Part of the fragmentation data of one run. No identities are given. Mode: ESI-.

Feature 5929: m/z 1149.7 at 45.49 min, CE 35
mz = [439.4, 440.4, 579.5, 580.4, 683.6, 684.5, 691.5, 709.5, 710.5, 740.5, 741.6, 781.4, 805.5, 806.5, 823.5, 824.5, 896.5, 897.6, 995.7, 1015.5, 1032.6, 1033.5, 1092.6, 1107.6, 1108.7, 1131.9, 1132.7, 1133.7]
intensity = [211, 47, 95, 54, 231, 114, 62, 130, 52, 289, 113, 88, 225, 139, 959, 423, 99, 77, 50, 59, 186, 98, 64, 492, 399, 203, 1000, 812]

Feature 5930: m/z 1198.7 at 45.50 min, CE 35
mz = [488.8, 716.6, 799.5, 1018.2, 1028.0, 1044.2, 1048.1, 1066.5, 1081.4, 1117.6, 1156.5, 1162.8, 1180.2]
intensity = [843, 238, 235, 393, 1000, 688, 799, 220, 406, 440, 532, 192, 977]

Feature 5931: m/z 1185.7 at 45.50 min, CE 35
mz = [638.7, 1005.8, 1065.7, 1070.5, 1141.6, 1167.7]
intensity = [112, 272, 1000, 177, 103, 63]

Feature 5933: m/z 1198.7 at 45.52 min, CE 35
mz = [488.3, 721.3, 764.3, 874.3, 1002.5, 1018.6, 1023.7, 1027.8, 1036.6, 1047.8, 1098.5, 1105.0, 1108.1, 1153.8]
intensity = [125, 215, 865, 283, 794, 458, 476, 1000, 177, 365, 205, 479, 125, 926]

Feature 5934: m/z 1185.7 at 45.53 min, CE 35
mz = [484.4, 531.2, 903.4, 917.7, 933.5, 940.6, 1022.8, 1028.0, 1065.7, 1095.7, 1122.4, 1163.6, 1166.0]
intensity = [460, 444, 630, 292, 93, 401, 164, 922, 627, 711, 226, 595, 1000]

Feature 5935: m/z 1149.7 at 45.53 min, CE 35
mz = [439.4, 440.4, 562.7, 579.5, 580.4, 683.6, 684.6, 692.5, 710.5, 740.6, 741.6, 742.6, 782.5, 805.7, 806.6, 807.5, 823.6, 824.5, 825.6, 897.6, 996.7, 1033.6, 1034.5, 1108.7, 1109.8, 1132.6, 1133.7, 1134.7]
intensity = [135, 107, 44, 64, 72, 76, 152, 52, 73, 137, 207, 51, 54, 74, 121, 62, 297, 665, 144, 71, 40, 143, 56, 452, 233, 104, 1000, 529]

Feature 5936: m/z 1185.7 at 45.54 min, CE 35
mz = [651.3, 834.6, 888.1, 951.5, 1006.4, 1065.9, 1150.0, 1154.8]
intensity = [204, 366, 152, 634, 1000, 204, 885, 787]

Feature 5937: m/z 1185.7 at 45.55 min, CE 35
mz = [425.5, 477.4, 562.7, 599.4, 607.5, 690.6, 709.5, 721.5, 776.2, 780.7, 823.6, 888.6, 892.8, 901.6, 934.8, 991.6, 1016.3, 1033.5, 1066.5, 1088.5, 1127.4, 1130.8, 1145.7, 1150.8, 1153.0, 1169.6, 1170.5, 1171.6]
intensity = [34, 48, 158, 28, 179, 32, 126, 188, 56, 49, 35, 41, 29, 36, 377, 205, 103, 1000, 30, 36, 35, 87, 291, 204, 33, 144, 149, 125]

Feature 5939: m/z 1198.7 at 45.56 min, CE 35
mz = [360.4, 833.6, 920.9, 1018.6, 1022.4, 1072.9, 1101.6, 1154.5, 1174.0, 1176.1, 1181.3]
intensity = [181, 252, 270, 341, 224, 372, 238, 382, 812, 1000, 184]

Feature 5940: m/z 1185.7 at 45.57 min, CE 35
mz = [693.9, 827.6, 1058.8, 1065.8, 1095.6, 1107.5, 1121.3, 1141.6, 1159.4, 1166.9, 1167.5]
intensity = [1000, 709, 671, 941, 224, 171, 438, 286, 389, 592, 353]

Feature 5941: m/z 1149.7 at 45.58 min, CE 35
mz = [439.4, 440.5, 579.5, 580.5, 670.4, 683.4, 684.5, 709.4, 710.5, 740.5, 741.5, 782.6, 805.5, 806.5, 807.6, 823.5, 824.5, 825.6, 897.6, 996.6, 1033.6, 1034.6, 1093.7, 1108.6, 1109.7, 1133.0, 1133.7, 1134.7]
intensity = [120, 109, 82, 68, 52, 96, 178, 57, 71, 151, 230, 54, 48, 153, 86, 276, 724, 189, 85, 50, 168, 59, 50, 550, 242, 214, 1000, 494]

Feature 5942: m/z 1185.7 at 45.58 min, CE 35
mz = [641.4, 680.4, 760.7, 862.2, 980.6, 1057.5, 1066.5, 1071.4, 1088.6, 1122.8, 1149.8, 1167.2, 1168.5, 1169.6]
intensity = [128, 384, 98, 103, 262, 441, 649, 128, 136, 163, 1000, 400, 304, 202]

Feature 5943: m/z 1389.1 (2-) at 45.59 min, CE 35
mz = [1170.6, 1197.6, 1200.0, 1206.0, 1215.0, 1224.1, 1227.2, 1236.1, 1251.1, 1278.2, 1281.3, 1284.1, 1287.1, 1290.1, 1296.1, 1299.1, 1305.0, 1308.1, 1308.8, 1311.0, 1320.2, 1326.2, 1329.1, 1335.1, 1344.1, 1362.2, 1365.2, 1371.1]
intensity = [35, 34, 42, 27, 259, 134, 85, 81, 33, 51, 29, 31, 182, 171, 321, 1000, 498, 607, 33, 177, 513, 57, 54, 148, 51, 145, 51, 436]

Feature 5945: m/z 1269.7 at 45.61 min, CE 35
mz = [408.4, 489.3, 617.4, 779.5, 893.6, 894.5, 1005.7, 1006.5, 1060.8, 1071.6, 1076.7, 1104.6, 1159.6, 1161.7, 1187.6, 1205.7, 1221.6, 1250.5, 1251.6, 1254.6]
intensity = [71, 30, 23, 32, 150, 46, 25, 32, 43, 21, 38, 199, 22, 1000, 68, 706, 27, 338, 672, 131]

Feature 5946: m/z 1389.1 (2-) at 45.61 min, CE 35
mz = [1197.5, 1215.1, 1224.1, 1227.2, 1236.1, 1251.2, 1287.1, 1290.2, 1296.0, 1299.2, 1305.1, 1308.1, 1311.1, 1320.1, 1326.3, 1335.0, 1344.1, 1362.1, 1371.2, 1970.3, 1993.1]
intensity = [20, 131, 52, 27, 28, 30, 108, 65, 153, 406, 249, 308, 87, 185, 22, 70, 22, 64, 148, 29, 1000]

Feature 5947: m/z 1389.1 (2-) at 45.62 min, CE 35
mz = [1215.6, 1224.6, 1227.5, 1236.7, 1242.6, 1251.6, 1278.1, 1281.5, 1284.7, 1287.6, 1290.0, 1290.6, 1296.5, 1299.6, 1305.6, 1308.7, 1311.6, 1320.5, 1326.5, 1329.7, 1335.5, 1344.6, 1349.9, 1350.8, 1353.5, 1362.6, 1365.6, 1371.6]
intensity = [237, 152, 67, 76, 34, 45, 25, 32, 26, 250, 38, 98, 288, 1000, 502, 668, 172, 547, 64, 47, 189, 49, 23, 31, 40, 178, 44, 464]

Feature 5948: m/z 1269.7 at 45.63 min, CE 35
mz = [408.3, 489.3, 651.4, 893.5, 894.6, 895.5, 1007.5, 1022.4, 1060.5, 1061.7, 1076.7, 1077.7, 1104.6, 1105.6, 1161.7, 1162.7, 1178.8, 1187.6, 1188.6, 1203.7, 1205.6, 1206.6, 1221.8, 1251.6, 1252.7, 1253.9, 1254.6, 1255.6]
intensity = [87, 97, 32, 194, 104, 25, 25, 26, 58, 28, 46, 31, 307, 124, 1000, 572, 33, 55, 33, 32, 859, 350, 25, 918, 454, 41, 188, 75]

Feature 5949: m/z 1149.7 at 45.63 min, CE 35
mz = [439.5, 440.5, 579.5, 580.5, 683.5, 684.5, 692.5, 710.5, 740.5, 741.5, 742.6, 767.6, 805.6, 806.5, 807.4, 823.5, 824.6, 825.5, 897.5, 898.7, 1033.5, 1034.4, 1094.9, 1108.6, 1109.7, 1132.6, 1133.7, 1134.7]
intensity = [92, 90, 58, 67, 137, 146, 54, 66, 98, 162, 194, 61, 56, 185, 85, 292, 671, 234, 75, 53, 78, 85, 95, 628, 387, 72, 1000, 629]

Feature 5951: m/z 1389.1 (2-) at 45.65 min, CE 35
mz = [927.5, 1197.7, 1206.6, 1215.0, 1224.1, 1227.1, 1236.1, 1287.2, 1289.7, 1290.4, 1296.0, 1299.1, 1302.3, 1305.1, 1308.1, 1311.1, 1320.0, 1320.7, 1326.1, 1329.1, 1332.2, 1335.1, 1335.9, 1344.1, 1362.0, 1365.0, 1371.0, 1371.7]
intensity = [34, 59, 38, 246, 124, 100, 106, 227, 124, 45, 263, 1000, 35, 505, 655, 255, 545, 42, 76, 50, 48, 164, 32, 35, 158, 47, 352, 45]

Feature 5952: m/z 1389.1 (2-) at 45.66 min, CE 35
mz = [1198.1, 1205.5, 1215.6, 1224.5, 1227.6, 1236.5, 1245.5, 1251.6, 1278.4, 1284.6, 1287.6, 1290.6, 1296.5, 1299.5, 1305.6, 1308.6, 1311.6, 1320.0, 1320.7, 1326.6, 1329.7, 1335.6, 1344.6, 1362.6, 1365.5, 1371.6, 1993.8, 1999.9]
intensity = [61, 31, 276, 216, 73, 92, 34, 54, 38, 54, 176, 178, 283, 1000, 479, 734, 243, 51, 514, 40, 68, 183, 36, 160, 39, 407, 31, 48]

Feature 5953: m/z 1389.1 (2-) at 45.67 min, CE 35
mz = [1197.7, 1200.0, 1214.4, 1215.1, 1224.0, 1236.4, 1286.8, 1290.7, 1299.1, 1305.1, 1308.1, 1311.2, 1320.3, 1326.4, 1329.2, 1332.8, 1334.8, 1353.7, 1362.2, 1367.4, 1371.0, 1712.6, 1731.5, 1932.1, 1951.4, 1964.2, 1974.5, 1980.2]
intensity = [242, 95, 42, 88, 61, 47, 55, 78, 513, 301, 1000, 133, 150, 225, 90, 44, 161, 51, 54, 63, 491, 62, 59, 67, 61, 66, 45, 77]

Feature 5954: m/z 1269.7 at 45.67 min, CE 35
mz = [408.3, 489.4, 779.2, 893.5, 1005.7, 1006.5, 1007.5, 1022.6, 1023.6, 1024.6, 1060.7, 1076.7, 1104.5, 1161.7, 1187.6, 1203.7, 1205.6, 1233.5, 1250.5, 1251.6, 1252.4, 1254.6]
intensity = [37, 44, 22, 107, 43, 114, 25, 24, 28, 27, 43, 45, 146, 821, 46, 26, 552, 34, 1000, 751, 36, 137]

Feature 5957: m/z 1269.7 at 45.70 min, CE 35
mz = [408.4, 489.4, 651.2, 779.6, 893.6, 1005.7, 1006.6, 1007.5, 1023.4, 1024.6, 1060.6, 1076.7, 1104.6, 1161.7, 1187.7, 1205.7, 1221.7, 1233.5, 1250.5, 1251.5, 1252.5, 1254.6]
intensity = [49, 59, 21, 26, 117, 32, 87, 47, 28, 24, 43, 35, 143, 687, 43, 510, 23, 35, 1000, 652, 35, 91]

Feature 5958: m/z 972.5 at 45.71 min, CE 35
mz = [306.4, 326.3, 406.4, 437.3, 455.4, 516.4, 566.3, 583.4, 746.5, 759.5, 797.5, 841.6, 859.6, 910.6, 928.5, 954.5]
intensity = [31, 38, 32, 320, 60, 37, 62, 40, 79, 22, 250, 1000, 21, 59, 27, 116]

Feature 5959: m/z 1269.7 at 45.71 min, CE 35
mz = [408.4, 489.4, 651.3, 779.5, 893.6, 894.5, 1006.5, 1007.5, 1022.6, 1023.6, 1060.7, 1076.5, 1104.6, 1105.6, 1120.6, 1161.7, 1162.7, 1187.6, 1188.6, 1205.6, 1206.6, 1221.6, 1251.5, 1252.6, 1254.5, 1255.7]
intensity = [53, 62, 35, 25, 119, 82, 25, 60, 25, 21, 56, 29, 201, 80, 22, 724, 418, 45, 32, 662, 358, 23, 1000, 420, 144, 77]

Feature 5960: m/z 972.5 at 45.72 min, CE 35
mz = [306.3, 326.3, 388.1, 406.4, 437.3, 438.4, 455.4, 516.3, 566.4, 567.4, 583.4, 746.5, 747.5, 797.5, 798.7, 841.5, 842.5, 859.6, 901.6, 910.6, 911.6, 927.9, 954.6, 955.6]
intensity = [22, 45, 23, 44, 348, 75, 101, 43, 72, 22, 60, 115, 32, 263, 111, 1000, 435, 26, 25, 42, 38, 24, 118, 71]

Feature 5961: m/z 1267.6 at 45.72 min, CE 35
mz = [908.4, 925.6, 1005.5, 1006.5, 1022.5, 1023.5, 1039.6, 1040.5, 1119.7, 1136.5, 1232.4, 1249.4, 1250.6]
intensity = [29, 81, 218, 43, 169, 88, 70, 55, 27, 28, 31, 1000, 110]

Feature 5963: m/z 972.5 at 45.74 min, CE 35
mz = [326.2, 388.1, 406.4, 437.4, 455.4, 516.4, 566.4, 583.5, 746.4, 759.5, 797.5, 841.5, 859.6, 910.6, 928.6, 954.6]
intensity = [46, 26, 38, 284, 78, 37, 69, 54, 115, 30, 272, 1000, 34, 52, 23, 127]

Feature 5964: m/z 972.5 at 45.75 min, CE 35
mz = [326.3, 406.4, 437.4, 438.4, 455.4, 456.4, 516.4, 566.3, 583.4, 662.5, 746.6, 747.6, 759.6, 797.5, 798.6, 841.5, 842.6, 859.5, 910.5, 911.5, 954.5, 955.6]
intensity = [51, 41, 357, 68, 92, 25, 33, 76, 37, 21, 120, 42, 22, 316, 112, 1000, 412, 32, 35, 35, 107, 82]

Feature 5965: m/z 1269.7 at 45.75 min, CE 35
mz = [408.4, 489.3, 893.6, 894.6, 1006.6, 1007.6, 1024.8, 1060.5, 1061.6, 1076.6, 1077.7, 1104.6, 1105.6, 1161.7, 1162.7, 1187.6, 1188.6, 1205.6, 1206.6, 1221.5, 1251.5, 1252.6, 1253.9, 1254.6, 1255.7]
intensity = [63, 80, 106, 72, 25, 52, 23, 40, 23, 24, 21, 201, 99, 664, 389, 43, 40, 625, 323, 29, 1000, 338, 35, 92, 54]

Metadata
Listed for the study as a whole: food metagenome, blank sample
Acquired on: LTQ-FT (Thermo Fisher Scientific)
Sample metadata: organism: food metagenome; food: Lactic acid bacteria beverages
Study: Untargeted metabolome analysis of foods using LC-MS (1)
